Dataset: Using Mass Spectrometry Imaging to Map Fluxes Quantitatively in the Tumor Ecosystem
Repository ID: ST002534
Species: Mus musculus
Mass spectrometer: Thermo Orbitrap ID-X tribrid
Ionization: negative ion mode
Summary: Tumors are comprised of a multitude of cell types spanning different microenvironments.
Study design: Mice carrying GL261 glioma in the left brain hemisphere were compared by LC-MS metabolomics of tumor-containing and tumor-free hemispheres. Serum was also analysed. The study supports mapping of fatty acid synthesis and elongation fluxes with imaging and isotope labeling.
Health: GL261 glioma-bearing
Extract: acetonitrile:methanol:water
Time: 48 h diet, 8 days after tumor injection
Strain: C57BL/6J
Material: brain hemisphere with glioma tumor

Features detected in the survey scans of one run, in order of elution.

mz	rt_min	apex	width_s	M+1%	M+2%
385.059	6.71	1.7e4	7	53	-
76.040	6.71	1.4e4	5	-	-
771.125	6.71	1.3e4	9	48	-
353.078	6.71	9.8e3	5	-	-
352.074	6.71	9.4e3	5	-	-
354.081	6.71	7.8e3	5	-	-
351.071	6.71	7.6e3	7	-	-
346.055	6.71	6.9e3	5	-	-
79.957	6.71	6.0e3	9	-	-
145.014	6.71	5.9e3	12	-	-
93.019	6.71	5.8e3	9	-	-
75.028	6.71	5.7e3	12	-	-
144.975	6.71	4.9e3	5	-	-
350.067	6.71	4.7e3	5	-	-
281.249	6.71	3.6e3	5	-	-
124.040	6.71	3.2e3	5	-	-
93.001	6.74	1.9e4	10	-	-
172.010	6.74	1.5e4	9	-	-
76.031	6.74	1.0e4	5	-	-
134.047	6.74	9.7e3	24	-	-
103.022	6.74	5.8e3	11	-	-
122.034	6.74	4.1e3	7	-	-
215.973	6.74	2.5e3	9	-	-
76.040	6.77	2.8e4	7	-	-
74.033	6.77	6.1e3	11	-	-
73.030	6.77	4.6e3	11	-	-
123.037	6.77	4.5e3	7	-	-
110.985	6.77	2.0e3	11	-	-
87.004	6.77	2.0e3	11	-	-
74.025	6.80	2.9e4	9	-	-
133.014	6.80	1.3e4	7	-	-
107.045	6.80	1.0e4	11	-	-
766.114	6.80	5.3e3	7	-	-
106.042	6.83	2.6e4	7	-	-
163.024	6.83	2.0e4	7	7	-
194.906	6.83	1.8e4	11	-	-
329.050	6.83	1.2e4	9	-	-
331.057	6.83	1.2e4	11	-	-
332.059	6.83	8.1e3	13	-	-
148.033	6.83	7.7e3	7	-	-
140.012	6.83	5.6e3	11	-	-
129.019	6.83	5.0e3	17	-	-
236.031	6.83	4.5e3	9	-	-
327.042	6.83	4.5e3	9	-	-
326.039	6.83	3.9e3	11	-	-
311.094	6.83	3.8e3	24	-	-
135.030	6.83	3.3e3	11	-	-
239.041	6.83	3.2e3	11	-	-
432.113	6.83	3.2e3	7	-	-
195.906	6.83	2.9e3	13	-	-
230.023	6.83	2.2e3	13	-	-
100.934	6.83	1.8e3	7	-	-
107.934	6.83	1.8e3	20	-	-
97.041	6.83	1.8e3	15	-	-
156.006	6.83	1.8e3	7	-	-
116.928	6.86	2.0e4	20	-	-
217.055	6.86	1.9e4	5	-	-
331.055	6.86	1.5e4	13	-	-
330.052	6.86	1.3e4	14	-	-
101.024	6.86	1.2e4	20	-	-
233.025	6.86	1.1e4	9	-	-
232.022	6.86	9.9e3	9	-	-
328.045	6.86	9.1e3	11	-	-
172.958	6.86	8.4e3	24	-	-
211.001	6.86	6.5e3	9	-	-
216.018	6.86	5.5e3	9	-	-
175.025	6.86	5.4e3	11	-	-
166.014	6.86	5.3e3	7	-	-
300.049	6.86	4.3e3	20	-	-
235.954	6.86	4.1e3	7	-	-
118.918	6.86	4.0e3	26	-	-
283.134	6.86	3.2e3	7	-	-
257.064	6.86	3.2e3	9	-	-
279.121	6.86	3.1e3	9	-	-
233.078	6.86	3.1e3	7	-	-
281.128	6.86	3.1e3	9	-	-
93.019	6.86	3.0e3	11	-	-
232.925	6.86	2.9e3	9	-	-
173.009	6.86	2.8e3	9	-	-
284.138	6.86	2.1e3	6	-	-
308.076	6.86	2.0e3	18	-	-
228.109	6.89	1.5e4	11	-	-
168.990	6.89	1.4e4	7	-	-
487.103	6.89	1.2e4	13	19	-
126.905	6.89	1.0e4	13	-	-
149.035	6.89	9.1e3	11	-	-
428.027	6.89	4.1e3	9	-	-
98.025	6.89	3.6e3	17	-	-
258.067	6.89	3.2e3	9	-	-
154.051	6.89	2.9e3	9	-	-
130.087	6.89	2.7e3	15	-	-
130.023	6.89	2.0e3	13	-	-
75.009	6.92	3.0e4	9	-	-
172.000	6.92	2.8e4	15	-	-
93.001	6.92	2.1e4	20	-	-
131.026	6.92	6.6e3	9	-	-
169.994	6.92	3.3e3	9	-	-
170.997	6.92	3.1e3	11	-	-
495.126	6.92	3.1e3	7	-	-
107.053	6.92	2.3e3	7	-	-
154.062	6.92	2.2e3	15	-	-
256.060	6.92	1.8e3	9	-	-
563.077	6.95	1.7e4	15	43	-
564.079	6.95	5.4e3	11	-	-
562.073	6.95	5.1e3	13	-	-
561.070	6.95	4.4e3	13	-	-
567.089	6.95	4.0e3	9	-	-
566.086	6.95	3.5e3	13	-	-
258.039	6.95	2.2e3	9	-	-
558.066	6.98	3.3e4	11	27	15
563.083	6.98	3.3e4	11	23	23
568.100	6.98	1.3e4	11	38	29
566.093	6.98	9.1e3	11	-	-
562.080	6.98	7.6e3	11	-	-
561.076	6.98	7.4e3	11	-	-
567.097	6.98	7.4e3	9	-	-
568.093	6.98	7.1e3	13	56	-
154.996	6.98	6.3e3	7	-	-
92.034	6.98	4.8e3	11	-	-
174.088	6.98	4.5e3	11	-	-
100.986	6.98	4.5e3	13	-	-
131.083	6.98	4.3e3	9	-	-
559.063	6.98	4.2e3	11	-	-
306.023	6.98	2.6e3	7	-	-
133.004	6.98	2.6e3	9	-	-
133.024	6.98	2.5e3	7	-	-
80.965	6.98	2.0e3	9	-	-
278.529	6.98	2.0e3	9	-	-
429.059	6.98	1.8e3	9	-	-
267.036	7.01	1.8e4	9	8	-
149.027	7.01	7.7e3	7	-	-
232.940	7.01	7.0e3	11	-	-
83.025	7.01	5.0e3	11	-	-
620.116	7.01	4.4e3	13	-	-
121.041	7.01	3.5e3	9	-	-
607.075	7.01	3.5e3	9	-	-
93.019	7.01	3.3e3	7	-	-
302.534	7.01	3.1e3	9	-	-
293.177	7.01	3.0e3	24	-	-
306.547	7.01	2.4e3	11	49	-
265.043	7.01	2.0e3	11	-	-
614.104	7.04	2.4e4	11	50	-
606.077	7.04	2.2e4	11	25	-
612.097	7.04	1.5e4	11	-	-
613.101	7.04	1.2e4	11	-	-
193.035	7.04	1.0e4	9	-	-
619.121	7.04	8.9e3	11	-	-
621.127	7.04	8.5e3	11	-	-
611.094	7.04	8.1e3	9	-	-
617.114	7.04	7.5e3	9	-	-
148.024	7.04	7.3e3	7	-	-
618.118	7.04	7.1e3	11	-	-
280.142	7.04	7.0e3	7	-	-
622.131	7.04	6.3e3	9	31	-
278.135	7.04	6.2e3	7	-	-
279.139	7.04	6.1e3	7	-	-
609.087	7.04	5.0e3	11	-	-
621.119	7.04	4.9e3	11	54	-
174.946	7.04	4.6e3	11	-	-
147.021	7.04	4.5e3	7	-	-
610.091	7.04	4.1e3	11	-	-
617.106	7.04	4.0e3	9	-	-
277.132	7.04	3.7e3	7	-	-
334.126	7.04	2.7e3	9	-	-
161.009	7.04	2.5e3	6	-	-
305.544	7.04	1.8e3	7	-	-
352.057	7.07	2.6e4	9	31	27
91.021	7.07	2.0e4	26	-	-
620.124	7.07	1.0e4	9	-	-
350.051	7.07	7.8e3	9	-	-
351.054	7.07	7.6e3	9	-	-
243.028	7.07	4.7e3	13	-	-
355.067	7.07	4.2e3	9	-	-
618.108	7.07	3.8e3	9	-	-
173.016	7.07	3.3e3	7	-	-
239.115	7.10	1.9e4	9	12	14
243.129	7.10	5.2e3	11	-	-
450.036	7.10	4.8e3	9	-	-
242.125	7.10	3.7e3	11	-	-
613.143	7.10	2.8e3	9	-	-
356.071	7.10	2.3e3	7	-	-
78.955	7.10	2.0e3	22	-	-
103.039	7.14	2.0e4	22	-	-
176.934	7.14	1.9e4	7	-	-
176.932	7.14	3.4e3	17	-	-
555.867	7.14	3.4e3	11	-	-
412.883	7.14	3.4e3	9	-	-
433.941	7.14	3.0e3	11	-	-
140.917	7.14	2.4e3	11	-	-
512.826	7.17	1.3e4	13	-	-
531.923	7.17	9.9e3	9	-	-
610.803	7.17	9.0e3	11	-	-
433.945	7.17	8.4e3	7	-	-
219.978	7.17	8.1e3	11	-	-
414.848	7.17	7.0e3	18	-	-
335.967	7.17	6.5e3	11	-	-
122.907	7.17	5.9e3	11	-	-
574.965	7.17	2.9e3	9	-	-
346.054	7.17	2.7e3	13	-	-
488.880	7.17	2.7e3	11	-	-
